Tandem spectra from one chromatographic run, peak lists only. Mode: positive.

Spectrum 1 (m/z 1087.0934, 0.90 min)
50.9707 | 829; 166.0873 | 3247; 188.0651 | 1197; 197.0954 | 889; 356.1156 | 794; 388.1931 | 521; 481.2191 | 806; 567.1495 | 817; 587.2081 | 521; 614.2966 | 865; 922.0085 | 10000; 922.1574 | 889; 923.0059 | 1919; 923.9952 | 1019

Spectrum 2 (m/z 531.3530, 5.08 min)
109.1037 | 861; 110.0741 | 909; 131.0610 | 957; 135.1179 | 1292; 153.1250 | 873; 175.1217 | 885; 183.1458 | 957; 235.1184 | 6963; 236.1230 | 1615; 291.1427 | 1364; 373.4620 | 873; 401.0092 | 873; 406.0502 | 945; 531.3523 | 10000

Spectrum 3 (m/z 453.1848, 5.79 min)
110.0693 | 1504; 164.9306 | 1389; 191.0226 | 1321; 197.9112 | 1276; 231.9934 | 1344; 292.1307 | 1617; 319.1099 | 1299; 322.0641 | 1299; 324.0042 | 1617; 338.2304 | 1299; 351.1698 | 1481; 363.2070 | 1321; 385.1815 | 1344; 453.1902 | 10000

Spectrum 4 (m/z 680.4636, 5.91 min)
86.0951 | 3368; 136.0788 | 3049; 167.1157 | 3690; 169.1288 | 4279; 189.1207 | 3049; 330.9077 | 2994; 357.0095 | 3316; 377.1983 | 3049; 488.1345 | 3316; 492.5144 | 3155; 538.3068 | 3155; 555.3248 | 2994; 575.3509 | 3316; 680.4617 | 10000

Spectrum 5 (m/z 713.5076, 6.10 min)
199.2192 | 413; 282.2773 | 2268; 283.2859 | 668; 297.2845 | 1007; 299.3052 | 10000; 300.3075 | 3467; 300.3564 | 440; 301.3062 | 705; 341.0695 | 419; 437.1952 | 980; 566.9030 | 461

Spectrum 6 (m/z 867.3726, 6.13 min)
120.0924 | 403; 437.1946 | 692; 453.1675 | 10000; 454.1701 | 2583; 455.1664 | 1943; 536.8137 | 419

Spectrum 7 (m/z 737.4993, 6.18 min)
87.0996 | 1041; 151.0023 | 1230; 323.3051 | 2208; 324.3051 | 1057; 339.7131 | 947; 391.2372 | 962; 430.9060 | 947; 437.1918 | 3943; 438.1922 | 3469; 439.2011 | 1309; 565.5229 | 1072; 686.7958 | 1025; 702.2874 | 931; 737.4990 | 10000

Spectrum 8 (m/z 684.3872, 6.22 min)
129.1045 | 885; 181.1339 | 812; 251.0109 | 885; 270.1856 | 9380; 271.1863 | 2449; 272.1397 | 728; 272.2001 | 10000; 273.2054 | 2800; 314.1967 | 751; 415.1085 | 776; 428.7465 | 739; 437.1875 | 982; 439.1947 | 1018; 498.9723 | 728

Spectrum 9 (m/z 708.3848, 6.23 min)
143.1222 | 833; 152.0128 | 779; 206.0847 | 806; 213.1155 | 1022; 294.1796 | 1438; 399.6651 | 820; 409.7428 | 806; 437.1921 | 10000; 438.1928 | 4248; 439.2068 | 968; 498.2350 | 806; 499.2383 | 887; 633.7780 | 860; 650.3551 | 793

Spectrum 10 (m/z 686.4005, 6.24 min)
113.0276 | 1086; 136.9218 | 716; 191.9276 | 667; 247.1329 | 692; 270.1858 | 5039; 271.9657 | 765; 272.2000 | 10000; 273.2030 | 1729; 400.1898 | 654; 496.2092 | 654; 498.9319 | 815; 500.8608 | 753; 547.9893 | 716; 584.4027 | 753

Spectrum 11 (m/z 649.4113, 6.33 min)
87.0440 | 1698; 133.1015 | 1344; 176.0678 | 1627; 251.0583 | 1415; 272.1399 | 1439; 321.1271 | 1298; 428.9650 | 1298; 460.9295 | 1392; 476.9994 | 1627; 508.0994 | 1934; 563.0063 | 1368; 617.4010 | 1887; 634.3446 | 1226; 649.4158 | 10000

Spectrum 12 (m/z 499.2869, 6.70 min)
154.0712 | 1477; 177.0872 | 1520; 183.0972 | 4346; 184.0698 | 1306; 211.1365 | 1285; 227.1112 | 1328; 301.1007 | 1349; 329.1574 | 2634; 330.1615 | 1414; 353.2310 | 3662; 354.2260 | 3169; 357.1860 | 1584; 437.1988 | 1927; 499.2855 | 10000

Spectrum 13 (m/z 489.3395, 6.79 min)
130.0887 | 1732; 154.8146 | 1428; 164.0381 | 1364; 192.1312 | 1342; 240.1419 | 1190; 328.1716 | 1321; 375.2234 | 1342; 379.0066 | 1255; 383.1550 | 1190; 393.1616 | 1342; 408.2346 | 1255; 437.1921 | 1277; 461.1842 | 1169; 489.3367 | 10000

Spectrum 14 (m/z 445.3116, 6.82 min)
121.0963 | 1328; 133.0094 | 1584; 133.0965 | 1328; 166.9843 | 1189; 190.9537 | 1538; 210.9673 | 1422; 245.0183 | 1376; 259.0323 | 1865; 290.9459 | 1376; 293.1711 | 1328; 299.2164 | 1609; 303.0490 | 1655; 349.2239 | 1235; 445.3102 | 10000

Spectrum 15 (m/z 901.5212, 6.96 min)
115.0359 | 1439; 133.1083 | 1338; 175.1299 | 1288; 249.1185 | 1288; 325.2735 | 10000; 325.9829 | 1439; 326.2856 | 1288; 339.2737 | 1768; 461.2473 | 2247; 531.2504 | 1262; 583.2026 | 1414; 651.3042 | 1439; 736.7000 | 1465; 844.9155 | 1439

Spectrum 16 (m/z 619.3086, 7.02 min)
98.9822 | 809; 156.0391 | 768; 263.1538 | 892; 283.9594 | 782; 298.2135 | 768; 319.2302 | 1138; 331.1678 | 768; 426.0952 | 905; 430.2168 | 768; 437.2342 | 919; 487.2341 | 850; 524.0168 | 1015; 540.3701 | 837; 619.3077 | 10000

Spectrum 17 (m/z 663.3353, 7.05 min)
131.0042 | 547; 275.1121 | 538; 301.2629 | 557; 327.1860 | 635; 365.2407 | 753; 397.3079 | 557; 404.8602 | 587; 432.9508 | 616; 438.1575 | 547; 509.0445 | 547; 524.4747 | 635; 562.4113 | 616; 661.4424 | 1320; 663.3350 | 10000

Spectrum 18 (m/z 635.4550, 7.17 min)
137.0893 | 864; 255.1535 | 688; 269.7475 | 688; 319.1935 | 2043; 320.1918 | 1498; 335.2127 | 864; 337.2057 | 10000; 337.8026 | 688; 338.2073 | 2939; 340.1893 | 710; 353.1770 | 820; 354.1752 | 732; 355.2144 | 4480; 356.2185 | 710

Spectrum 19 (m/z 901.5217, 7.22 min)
87.0495 | 1407; 117.0918 | 1302; 224.1045 | 1155; 248.0088 | 1218; 311.2656 | 1282; 317.1414 | 1449; 325.2721 | 10000; 325.3692 | 1198; 326.2740 | 1660; 381.1776 | 1282; 460.9036 | 1282; 461.2766 | 1492; 461.3387 | 1177; 576.5386 | 1407

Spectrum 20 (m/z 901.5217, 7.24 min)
109.1038 | 1063; 164.9844 | 1099; 289.0067 | 1099; 311.2591 | 1279; 325.2743 | 10000; 343.2192 | 919; 400.0986 | 1135; 459.1425 | 937; 461.2666 | 955; 485.2575 | 955; 541.2349 | 1081; 586.2211 | 1027; 702.9672 | 991; 857.0235 | 937

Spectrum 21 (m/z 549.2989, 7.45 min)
104.9904 | 2177; 149.0155 | 873; 151.0071 | 714; 233.1097 | 775; 235.1136 | 676; 255.1218 | 652; 275.1122 | 775; 276.1584 | 750; 379.1155 | 664; 379.1684 | 10000; 380.1736 | 1832; 397.1812 | 701; 527.2529 | 738; 549.2942 | 1095

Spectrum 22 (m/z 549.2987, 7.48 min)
104.9883 | 938; 119.0879 | 1139; 176.0676 | 972; 191.0310 | 988; 215.1026 | 938; 233.1103 | 2664; 234.1197 | 1005; 324.7671 | 1005; 357.1521 | 1390; 379.0150 | 1005; 379.1681 | 10000; 380.1693 | 3801; 381.1756 | 1440; 401.2923 | 1105

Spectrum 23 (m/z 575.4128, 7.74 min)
131.0065 | 1602; 140.0636 | 1602; 186.1552 | 1890; 244.9005 | 1417; 277.1140 | 1102; 297.2361 | 1470; 303.0495 | 1102; 310.8123 | 1365; 320.9949 | 1260; 322.2498 | 2205; 341.3050 | 1207; 382.9806 | 1260; 442.2576 | 1470; 575.4140 | 10000

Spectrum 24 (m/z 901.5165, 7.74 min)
71.9876 | 778; 162.9073 | 962; 233.0606 | 778; 321.2398 | 962; 325.1505 | 975; 325.2740 | 10000; 325.3369 | 909; 326.2789 | 3320; 327.2868 | 1041; 563.3190 | 1002; 575.3364 | 870; 592.5527 | 790; 808.4169 | 936; 884.5584 | 830

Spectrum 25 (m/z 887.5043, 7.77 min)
81.0739 | 1414; 113.0953 | 1804; 169.0822 | 1652; 173.0237 | 1392; 257.2410 | 1348; 291.0176 | 1370; 311.2582 | 10000; 312.2581 | 3608; 312.3142 | 1326; 325.2728 | 7954; 326.2748 | 3586; 343.2285 | 1456; 494.7315 | 1565; 736.4999 | 1392

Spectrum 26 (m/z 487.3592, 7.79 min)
141.9308 | 997; 148.9743 | 908; 157.0839 | 836; 161.0705 | 729; 245.1215 | 783; 275.1980 | 747; 313.2107 | 1246; 335.3123 | 1139; 369.1951 | 925; 375.2010 | 908; 391.3473 | 1014; 418.3223 | 872; 449.1869 | 818; 487.3599 | 10000

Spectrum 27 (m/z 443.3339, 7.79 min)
121.0287 | 1204; 123.1153 | 1552; 139.0773 | 1285; 149.1393 | 1000; 151.0096 | 1122; 165.0967 | 1245; 174.9957 | 1266; 261.1905 | 1367; 340.3268 | 1388; 353.2295 | 1183; 354.1230 | 1061; 399.2362 | 1122; 425.3039 | 1489; 443.3326 | 10000

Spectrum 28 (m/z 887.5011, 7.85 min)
50.9566 | 1121; 135.1184 | 876; 163.1510 | 1152; 185.0773 | 1121; 200.0988 | 999; 311.2580 | 5469; 312.2628 | 2549; 325.2717 | 10000; 326.2792 | 4087; 327.3516 | 968; 357.1521 | 922; 447.2534 | 1136; 541.2206 | 906; 577.2692 | 952

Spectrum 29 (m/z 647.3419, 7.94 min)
89.0586 | 1172; 135.1182 | 1021; 209.9613 | 1210; 226.1121 | 1096; 242.2843 | 1191; 254.9825 | 1229; 318.6950 | 1229; 320.9383 | 1115; 349.1580 | 1191; 378.6594 | 1058; 503.3828 | 1077; 613.3719 | 1115; 629.5820 | 1191; 647.3383 | 10000

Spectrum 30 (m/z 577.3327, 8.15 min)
140.0710 | 610; 149.0172 | 993; 223.0646 | 688; 233.1126 | 777; 233.7505 | 757; 357.9083 | 659; 371.4528 | 659; 379.1684 | 10000; 380.1750 | 2242; 380.2397 | 639; 407.1999 | 2468; 408.2043 | 954; 575.4020 | 1731; 577.3380 | 747

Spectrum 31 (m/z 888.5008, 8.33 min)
117.0898 | 1218; 143.9083 | 897; 155.0081 | 914; 205.9851 | 945; 311.2578 | 10000; 312.2660 | 1459; 314.2733 | 1443; 314.9973 | 1362; 325.2726 | 8223; 326.2760 | 1891; 461.2613 | 961; 462.7836 | 1042; 489.2688 | 994; 519.2549 | 914

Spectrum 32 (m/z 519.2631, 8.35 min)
135.0465 | 1373; 174.9984 | 1290; 216.0949 | 972; 249.9507 | 821; 291.2926 | 905; 359.1915 | 1089; 361.9925 | 1039; 405.1728 | 837; 405.2368 | 938; 420.2317 | 988; 471.3070 | 988; 516.3486 | 1122; 517.3665 | 972; 519.2583 | 10000

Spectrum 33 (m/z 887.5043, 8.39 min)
95.0858 | 838; 126.1360 | 824; 158.9937 | 938; 229.0455 | 1832; 311.2570 | 10000; 311.3110 | 1108; 312.2616 | 2627; 314.1517 | 895; 325.2735 | 6279; 326.2784 | 1989; 371.2119 | 838; 461.2633 | 1960; 498.2678 | 867; 555.2982 | 952

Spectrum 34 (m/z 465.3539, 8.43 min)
102.0959 | 1914; 121.1054 | 1779; 123.1155 | 1644; 138.0946 | 1725; 283.2537 | 1537; 311.2929 | 1671; 353.2244 | 1564; 368.3466 | 2479; 371.2535 | 2021; 378.1105 | 1914; 385.0107 | 2048; 395.4050 | 1564; 447.2893 | 1537; 465.3568 | 10000

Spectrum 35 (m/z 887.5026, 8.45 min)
97.1026 | 1052; 109.1019 | 1069; 110.1113 | 948; 255.1286 | 1121; 302.0368 | 983; 311.2572 | 7153; 312.3182 | 1017; 313.2675 | 966; 325.2744 | 10000; 326.2740 | 2103; 384.8001 | 983; 463.7166 | 1086; 561.4810 | 1052; 619.2648 | 1086

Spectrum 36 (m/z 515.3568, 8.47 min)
162.0457 | 1377; 255.2489 | 1355; 275.2803 | 1241; 290.9293 | 1241; 295.1934 | 1377; 301.2353 | 1265; 307.1328 | 1219; 311.2926 | 1287; 329.2245 | 1196; 363.1693 | 1174; 385.2012 | 1241; 395.0446 | 1196; 463.2792 | 1625; 515.3546 | 10000

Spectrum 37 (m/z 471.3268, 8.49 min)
109.1036 | 1437; 113.0783 | 1437; 171.0367 | 2028; 186.9479 | 1465; 307.1108 | 2986; 308.9433 | 1493; 312.2260 | 1437; 364.9327 | 1747; 381.1927 | 1465; 389.1633 | 1465; 397.1372 | 1437; 445.0290 | 1465; 469.3130 | 1775; 471.3296 | 10000

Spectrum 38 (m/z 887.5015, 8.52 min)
177.1639 | 1024; 181.9721 | 1188; 248.0619 | 933; 311.2571 | 9248; 312.2649 | 2322; 312.3034 | 1353; 314.2739 | 2468; 323.1138 | 1371; 325.2712 | 10000; 326.2765 | 2888; 327.2813 | 1060; 461.2655 | 987; 690.1862 | 1024; 756.4482 | 969

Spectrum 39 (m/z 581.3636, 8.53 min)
95.0856 | 1627; 169.0512 | 1388; 238.1165 | 1364; 239.1622 | 3325; 239.2037 | 1364; 242.9787 | 1698; 274.0055 | 1388; 291.2517 | 1818; 385.2202 | 2703; 430.9968 | 1603; 435.3094 | 3828; 556.7029 | 1650; 579.3680 | 1578; 581.3622 | 10000

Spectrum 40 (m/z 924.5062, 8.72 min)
274.9666 | 1146; 325.2723 | 2646; 326.2678 | 1164; 362.9235 | 1111; 445.2270 | 1129; 455.0074 | 1146; 479.3552 | 1023; 519.2773 | 1041; 599.2364 | 3899; 600.2381 | 1217; 906.5363 | 1129; 909.8533 | 1058; 922.0100 | 10000; 924.5032 | 2822

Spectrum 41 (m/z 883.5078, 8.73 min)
87.0440 | 1610; 211.0371 | 1250; 287.9163 | 1418; 311.2538 | 3557; 312.2538 | 1322; 323.1035 | 1274; 325.2723 | 10000; 326.2789 | 3655; 401.3922 | 1490; 405.2247 | 1298; 421.2388 | 1515; 504.3376 | 1346; 515.1993 | 1274; 639.7029 | 1490

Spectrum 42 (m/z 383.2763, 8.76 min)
67.0929 | 4220; 93.0697 | 3898; 159.0675 | 10000; 172.0714 | 9030; 173.0821 | 6431; 186.0913 | 6040; 204.1091 | 3313; 256.1646 | 2923; 257.1646 | 3313; 311.1596 | 3313; 324.3242 | 3638; 326.2453 | 3313; 364.3716 | 3248; 381.6554 | 3313

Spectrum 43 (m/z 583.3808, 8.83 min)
164.1480 | 863; 169.0358 | 893; 211.1289 | 1428; 239.1625 | 4302; 267.2065 | 967; 278.2837 | 878; 282.2661 | 952; 283.2836 | 893; 378.3577 | 982; 385.2177 | 4136; 386.2217 | 1071; 437.3241 | 4583; 448.2802 | 1235; 583.3817 | 10000

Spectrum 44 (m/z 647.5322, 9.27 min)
137.0676 | 6558; 138.0705 | 2444; 208.1785 | 1600; 216.9697 | 1466; 255.1319 | 1466; 291.2148 | 1422; 319.1071 | 1333; 324.6781 | 1333; 424.5219 | 1289; 510.5717 | 1378; 533.4556 | 1533; 631.2145 | 1422; 631.5284 | 1533; 647.5369 | 10000

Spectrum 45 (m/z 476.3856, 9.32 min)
105.0677 | 1476; 107.0803 | 1366; 172.0809 | 1454; 249.1149 | 1278; 270.1908 | 1938; 272.1993 | 10000; 273.2037 | 2820; 304.9314 | 1300; 345.1609 | 1278; 354.1490 | 1300; 396.9038 | 1410; 412.2697 | 1190; 429.2773 | 1278; 474.2909 | 1410

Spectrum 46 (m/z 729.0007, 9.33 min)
117.0918 | 1841; 123.1152 | 1554; 175.1308 | 1115; 186.1290 | 1132; 239.2360 | 1284; 261.2546 | 1199; 590.4797 | 1487; 591.5316 | 8076; 592.5336 | 1250; 685.4324 | 10000; 686.4424 | 4915; 687.4401 | 1740; 727.4650 | 1588; 728.9936 | 1436

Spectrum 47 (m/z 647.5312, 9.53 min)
123.0137 | 1499; 137.0692 | 2939; 155.1017 | 1400; 176.0700 | 1105; 178.9118 | 1282; 284.8108 | 1342; 378.6508 | 1144; 412.2048 | 1124; 483.4499 | 1124; 629.5355 | 1262; 630.4940 | 1893; 644.4417 | 1144; 645.4980 | 1775; 647.5327 | 10000

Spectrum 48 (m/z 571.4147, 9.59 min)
236.1359 | 1065; 247.0830 | 763; 278.1508 | 779; 283.2649 | 826; 284.2971 | 859; 330.3364 | 891; 337.2260 | 763; 341.0150 | 970; 411.3017 | 922; 414.2905 | 843; 445.4070 | 859; 527.3488 | 1002; 569.3627 | 891; 571.4133 | 10000

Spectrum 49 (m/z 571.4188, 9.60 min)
80.9451 | 1434; 86.0988 | 1132; 89.1055 | 1293; 107.0598 | 1111; 205.1184 | 1132; 247.0883 | 1919; 270.9079 | 1192; 312.3028 | 1132; 312.9363 | 1172; 332.8704 | 1071; 376.8662 | 1172; 529.3091 | 1152; 568.5566 | 1677; 571.4172 | 10000

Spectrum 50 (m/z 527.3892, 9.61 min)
161.0982 | 780; 184.8934 | 780; 190.9030 | 876; 211.0572 | 1179; 224.0510 | 923; 237.1512 | 844; 239.1298 | 1274; 255.1559 | 955; 258.0227 | 955; 295.2140 | 1226; 404.1567 | 812; 419.0096 | 828; 447.5114 | 923; 527.3920 | 10000

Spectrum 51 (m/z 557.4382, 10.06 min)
87.0441 | 1158; 164.9182 | 1137; 170.9565 | 1158; 184.8900 | 1578; 260.2472 | 1473; 284.8104 | 1558; 293.2231 | 1305; 311.2967 | 1284; 359.2181 | 1242; 375.1668 | 1305; 399.1335 | 1516; 425.7145 | 1179; 554.3422 | 1705; 557.4391 | 10000

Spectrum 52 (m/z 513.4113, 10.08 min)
102.0919 | 850; 150.0684 | 837; 174.1345 | 812; 228.2293 | 774; 256.2752 | 850; 257.2654 | 800; 280.8567 | 888; 283.2604 | 1142; 324.8609 | 800; 381.7957 | 774; 408.7866 | 825; 458.2152 | 787; 511.3959 | 1091; 513.4127 | 10000

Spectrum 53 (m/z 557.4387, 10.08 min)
90.9750 | 1338; 225.0673 | 1241; 256.2381 | 1241; 351.0330 | 1168; 391.3127 | 1387; 415.2954 | 1313; 448.1687 | 1923; 457.2849 | 1776; 479.5692 | 1119; 515.3189 | 1144; 536.3724 | 1192; 548.4188 | 1606; 555.3654 | 1533; 557.4370 | 10000

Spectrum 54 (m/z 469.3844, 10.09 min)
87.0441 | 1318; 115.0404 | 1521; 184.8923 | 1014; 189.1648 | 1257; 203.0599 | 1177; 231.2528 | 1237; 297.2744 | 1339; 304.9704 | 1116; 305.8215 | 1096; 334.9926 | 1075; 336.8034 | 1116; 447.1256 | 1643; 467.3153 | 1318; 469.3831 | 10000

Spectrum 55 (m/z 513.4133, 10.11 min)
224.1079 | 671; 228.2336 | 771; 256.2349 | 933; 256.2630 | 1393; 257.2630 | 560; 274.2397 | 821; 274.2646 | 597; 283.2614 | 846; 313.2957 | 796; 371.1540 | 585; 446.2474 | 572; 490.2677 | 671; 505.4415 | 634; 513.4126 | 10000

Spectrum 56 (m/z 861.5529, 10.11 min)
415.1742 | 6904; 417.1749 | 1318; 471.2375 | 6211; 472.2448 | 2786; 527.3003 | 10000; 528.3062 | 2798; 563.2269 | 1753; 581.2347 | 3384; 619.2881 | 2866; 620.2921 | 2201; 675.3550 | 2445; 676.3517 | 1508; 731.4138 | 2515; 861.5408 | 1793

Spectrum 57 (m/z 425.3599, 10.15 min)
84.0836 | 851; 90.9788 | 879; 121.0639 | 1032; 123.1155 | 641; 151.0979 | 879; 184.2133 | 725; 184.8799 | 851; 185.8845 | 684; 271.2685 | 600; 299.2568 | 586; 305.1335 | 990; 383.1915 | 656; 410.8148 | 698; 425.3600 | 10000

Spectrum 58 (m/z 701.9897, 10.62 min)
99.0811 | 764; 119.0842 | 972; 177.1133 | 862; 206.1364 | 1605; 215.1638 | 1299; 270.7022 | 731; 325.2765 | 699; 454.2970 | 721; 525.3885 | 731; 538.3214 | 677; 563.5037 | 10000; 564.5070 | 3931; 565.5134 | 699; 698.9524 | 775

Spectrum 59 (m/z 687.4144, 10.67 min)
115.0827 | 880; 123.0777 | 632; 161.1889 | 677; 181.9480 | 711; 206.1074 | 734; 238.1040 | 756; 414.2578 | 700; 482.2489 | 643; 508.2687 | 666; 549.4809 | 903; 600.7490 | 711; 683.9277 | 666; 685.4303 | 2043; 687.4136 | 10000

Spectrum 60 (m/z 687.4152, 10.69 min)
97.0615 | 386; 111.0814 | 447; 117.0899 | 420; 128.0678 | 400; 162.0461 | 454; 200.1245 | 603; 242.8428 | 400; 284.8318 | 427; 432.9974 | 427; 489.2076 | 393; 560.5237 | 475; 684.7044 | 441; 685.4398 | 1146; 687.4142 | 10000

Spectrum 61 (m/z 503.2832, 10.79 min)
111.0789 | 1373; 127.0323 | 1229; 162.0531 | 1127; 162.1240 | 1086; 168.0702 | 1271; 184.8832 | 1229; 264.0412 | 1311; 280.0434 | 1188; 298.2133 | 1311; 309.2054 | 1455; 415.2211 | 1147; 457.2757 | 3484; 501.3864 | 2336; 503.2806 | 10000

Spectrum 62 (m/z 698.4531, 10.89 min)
87.0446 | 6934; 89.0552 | 6816; 186.1289 | 7954; 200.1277 | 6704; 417.2512 | 6479; 460.2780 | 6934; 464.9857 | 6362; 559.0292 | 6362; 560.5437 | 6934; 561.1557 | 6934; 572.1627 | 7271; 629.0253 | 6479; 644.3644 | 10000; 696.4756 | 8296

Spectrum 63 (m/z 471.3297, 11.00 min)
139.0916 | 858; 176.0641 | 1058; 177.0691 | 858; 184.8913 | 1113; 206.8936 | 894; 260.9469 | 1259; 300.8186 | 1168; 301.2118 | 767; 355.7978 | 1113; 365.2415 | 785; 369.2263 | 1150; 401.0104 | 1678; 428.2312 | 858; 471.3259 | 10000

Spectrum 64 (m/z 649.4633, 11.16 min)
137.0683 | 5010; 165.0459 | 1426; 176.0653 | 1512; 213.0767 | 2419; 214.0784 | 3779; 239.0166 | 1707; 533.4476 | 2052; 537.3422 | 3477; 538.3314 | 1577; 630.5323 | 1404; 635.4520 | 1512; 647.4321 | 4211; 647.5340 | 8726; 649.4639 | 10000

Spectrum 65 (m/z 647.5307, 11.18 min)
137.0693 | 3271; 139.0724 | 1207; 195.0591 | 1316; 213.0738 | 4114; 214.0827 | 1353; 391.2951 | 1407; 426.9705 | 1261; 483.7266 | 1152; 534.4510 | 1536; 587.5413 | 1444; 589.4427 | 1426; 605.3977 | 1554; 645.3723 | 1188; 647.5324 | 10000

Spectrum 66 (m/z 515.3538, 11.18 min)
119.0881 | 1576; 134.9865 | 1270; 136.0719 | 1641; 176.0678 | 2079; 184.8856 | 1334; 210.8929 | 1248; 222.9991 | 1554; 256.2613 | 2910; 283.2661 | 2253; 285.2666 | 1248; 320.8066 | 1488; 444.8247 | 1334; 513.5102 | 2341; 515.3549 | 10000

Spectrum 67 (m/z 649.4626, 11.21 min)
124.0545 | 1293; 133.0922 | 1293; 136.8613 | 1138; 137.0665 | 2534; 150.0584 | 1379; 213.0746 | 2311; 277.2066 | 1293; 383.3113 | 1138; 533.4686 | 1500; 535.3244 | 1483; 537.3312 | 1138; 647.4459 | 3069; 647.5290 | 10000; 649.4604 | 8467

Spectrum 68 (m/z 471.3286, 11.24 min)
80.9539 | 1144; 96.9221 | 1167; 175.0374 | 1465; 184.8985 | 1305; 216.9192 | 1373; 252.8815 | 1327; 283.2861 | 1144; 388.1010 | 1259; 427.2509 | 1305; 428.9925 | 1144; 440.3859 | 1693; 442.2359 | 1442; 469.3182 | 1144; 471.3290 | 10000

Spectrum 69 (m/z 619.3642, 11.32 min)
132.1011 | 1660; 135.0050 | 1240; 178.0252 | 1198; 200.0624 | 1240; 237.2892 | 1323; 243.9436 | 1093; 324.9000 | 1387; 357.3479 | 1407; 369.3139 | 1302; 372.8293 | 1471; 408.9912 | 1344; 561.2577 | 1198; 596.3534 | 1617; 619.3683 | 10000

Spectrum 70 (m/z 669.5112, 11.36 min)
135.0054 | 1353; 161.0358 | 1860; 243.1904 | 1666; 272.1700 | 1763; 311.2905 | 1425; 413.2771 | 1763; 429.1186 | 1449; 473.3045 | 1545; 494.3445 | 1377; 537.5481 | 1570; 627.3618 | 1570; 629.3654 | 1522; 667.1082 | 1787; 669.5139 | 10000

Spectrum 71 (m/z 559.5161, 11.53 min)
82.9444 | 1107; 135.0025 | 2097; 216.9216 | 1554; 218.9219 | 1534; 223.0968 | 1243; 226.9529 | 1884; 227.1413 | 1165; 249.1089 | 1223; 297.8430 | 1088; 311.2787 | 1088; 387.9999 | 1165; 515.3146 | 1398; 543.5172 | 1146; 559.5135 | 10000

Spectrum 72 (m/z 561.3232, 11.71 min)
226.9530 | 1462; 258.1095 | 1437; 287.9943 | 1729; 297.2881 | 1410; 310.3112 | 2952; 397.4198 | 1437; 484.5011 | 1569; 515.3196 | 1782; 517.3184 | 1729; 536.8466 | 1782; 540.5378 | 1755; 559.3824 | 7500; 559.5176 | 5879; 561.3253 | 10000

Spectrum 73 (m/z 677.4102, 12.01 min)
131.0384 | 1415; 166.0867 | 1344; 173.1754 | 1415; 176.0635 | 1910; 242.2881 | 1580; 242.8454 | 1298; 260.9753 | 1392; 270.9823 | 2217; 283.1729 | 1321; 344.0134 | 1321; 422.9661 | 1392; 487.3485 | 1298; 675.4596 | 1321; 677.4072 | 10000

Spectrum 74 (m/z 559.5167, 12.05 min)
107.9670 | 1368; 134.0230 | 1083; 134.9174 | 1179; 138.0970 | 1103; 162.0485 | 1940; 177.0454 | 1179; 216.9231 | 1122; 226.9493 | 1692; 275.9940 | 1083; 310.3332 | 1216; 331.1435 | 1236; 515.3298 | 1236; 525.3389 | 1273; 559.5156 | 10000

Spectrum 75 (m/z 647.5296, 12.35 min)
90.9746 | 1611; 117.0911 | 1991; 137.0676 | 3892; 138.0753 | 1521; 176.0624 | 2661; 228.8125 | 1744; 244.8501 | 1633; 307.1913 | 1991; 371.2404 | 2080; 391.2904 | 1969; 496.8192 | 1499; 533.4489 | 3088; 563.3815 | 1611; 647.5270 | 10000

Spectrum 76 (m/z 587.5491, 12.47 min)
90.9788 | 1028; 132.9906 | 916; 162.0512 | 1353; 176.0681 | 1267; 193.9854 | 817; 216.9239 | 887; 226.9441 | 972; 252.9836 | 831; 258.9117 | 986; 274.9282 | 831; 282.2944 | 859; 284.9761 | 887; 546.4002 | 958; 587.5498 | 10000

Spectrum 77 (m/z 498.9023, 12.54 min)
90.9779 | 2070; 135.0004 | 3215; 158.9647 | 7139; 176.0711 | 1663; 200.1053 | 2043; 204.9884 | 1826; 226.9517 | 10000; 227.9520 | 1581; 231.1083 | 1744; 366.3109 | 1880; 428.9870 | 1663; 467.3036 | 1826; 495.8350 | 1553; 497.3737 | 1962

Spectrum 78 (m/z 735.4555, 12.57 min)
127.1094 | 1240; 175.1307 | 1359; 195.0097 | 1359; 226.9518 | 1929; 227.0017 | 1398; 338.9055 | 1279; 415.0416 | 1339; 501.0995 | 1378; 669.5096 | 1674; 670.5199 | 2106; 697.0536 | 1417; 731.4895 | 1260; 733.4763 | 2421; 735.4566 | 10000

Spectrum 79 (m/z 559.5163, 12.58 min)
90.9784 | 3281; 148.9335 | 1530; 158.9643 | 1396; 162.0489 | 1309; 163.0069 | 1198; 176.0679 | 2573; 205.0822 | 1241; 218.9189 | 2040; 226.9506 | 4036; 342.8100 | 1287; 515.3239 | 2040; 519.3649 | 1508; 556.6673 | 1420; 559.5148 | 10000

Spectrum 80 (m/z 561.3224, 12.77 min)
171.1012 | 1161; 229.1491 | 1089; 287.1463 | 1000; 421.3469 | 1036; 473.2703 | 839; 500.5921 | 1000; 507.9578 | 1179; 515.3218 | 2072; 536.3644 | 1053; 554.4513 | 1071; 559.3779 | 5376; 559.4228 | 1465; 559.5159 | 3713; 561.3233 | 10000

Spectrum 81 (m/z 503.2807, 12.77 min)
176.0658 | 1683; 184.8873 | 1168; 196.1025 | 1228; 241.2207 | 1050; 255.2320 | 832; 265.0266 | 1366; 371.1594 | 872; 399.2359 | 1683; 401.1632 | 1129; 457.2780 | 2952; 462.9608 | 1089; 500.5214 | 851; 501.3319 | 1505; 503.2774 | 10000

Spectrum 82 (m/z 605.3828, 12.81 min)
173.1176 | 1278; 226.9493 | 1109; 272.7036 | 959; 310.7209 | 1090; 323.2995 | 1053; 356.2318 | 1128; 463.2402 | 1053; 470.8874 | 996; 473.0165 | 1109; 537.3909 | 10000; 538.3952 | 2200; 539.4034 | 1316; 603.4018 | 5171; 605.3882 | 1296

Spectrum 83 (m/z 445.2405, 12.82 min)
133.9124 | 1305; 146.9481 | 938; 311.1809 | 956; 331.2010 | 1268; 342.1911 | 883; 347.2477 | 1342; 399.2328 | 3291; 400.2343 | 919; 401.2381 | 919; 423.3879 | 1085; 430.2671 | 1048; 443.2915 | 1103; 443.3551 | 864; 445.2387 | 10000

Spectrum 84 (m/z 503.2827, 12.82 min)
168.0754 | 1055; 300.2451 | 1037; 322.3181 | 815; 329.1817 | 1055; 341.1860 | 926; 399.2346 | 2019; 404.2332 | 963; 437.2308 | 963; 457.2798 | 2666; 458.2808 | 1593; 473.1907 | 1111; 501.3486 | 1204; 501.3715 | 889; 503.2802 | 10000

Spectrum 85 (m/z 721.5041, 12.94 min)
206.1448 | 1204; 233.1791 | 1290; 252.8726 | 1290; 276.9288 | 1290; 390.8599 | 1440; 418.9936 | 1226; 551.3276 | 1484; 552.3325 | 1720; 563.3738 | 1204; 586.4426 | 1226; 663.4615 | 1527; 665.4688 | 1312; 684.9481 | 1505; 685.4365 | 10000

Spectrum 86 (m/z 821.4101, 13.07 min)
156.0740 | 1113; 157.0864 | 1129; 158.9631 | 1020; 233.0849 | 974; 352.8956 | 1097; 354.8865 | 1313; 394.8788 | 1036; 537.8777 | 1020; 685.4315 | 10000; 686.4351 | 6196; 686.4968 | 1066; 687.4390 | 1406; 706.5159 | 1190; 819.6646 | 1020

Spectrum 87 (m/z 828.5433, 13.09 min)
107.0578 | 1760; 124.0857 | 2465; 164.0766 | 1643; 165.1122 | 4460; 166.0947 | 10000; 167.1001 | 3872; 168.1426 | 1643; 216.9518 | 1526; 226.9492 | 2676; 252.8630 | 1503; 352.8933 | 1455; 537.3874 | 1948; 663.4598 | 1620; 685.4365 | 2065

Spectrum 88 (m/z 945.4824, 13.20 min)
175.0299 | 1422; 195.0025 | 1663; 226.9508 | 4902; 278.9422 | 1444; 319.0746 | 1313; 404.9231 | 1598; 445.8562 | 1422; 465.7258 | 1313; 518.9192 | 1334; 541.2518 | 4312; 603.2082 | 4968; 621.2154 | 2866; 624.8517 | 1663; 945.4778 | 10000

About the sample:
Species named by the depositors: Homo sapiens
Acquired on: maXis
Preparation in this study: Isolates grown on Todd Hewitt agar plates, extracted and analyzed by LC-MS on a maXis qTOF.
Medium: Todd Hewitt agar
Material: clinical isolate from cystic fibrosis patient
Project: CF Strains Todd Hewitt Agar
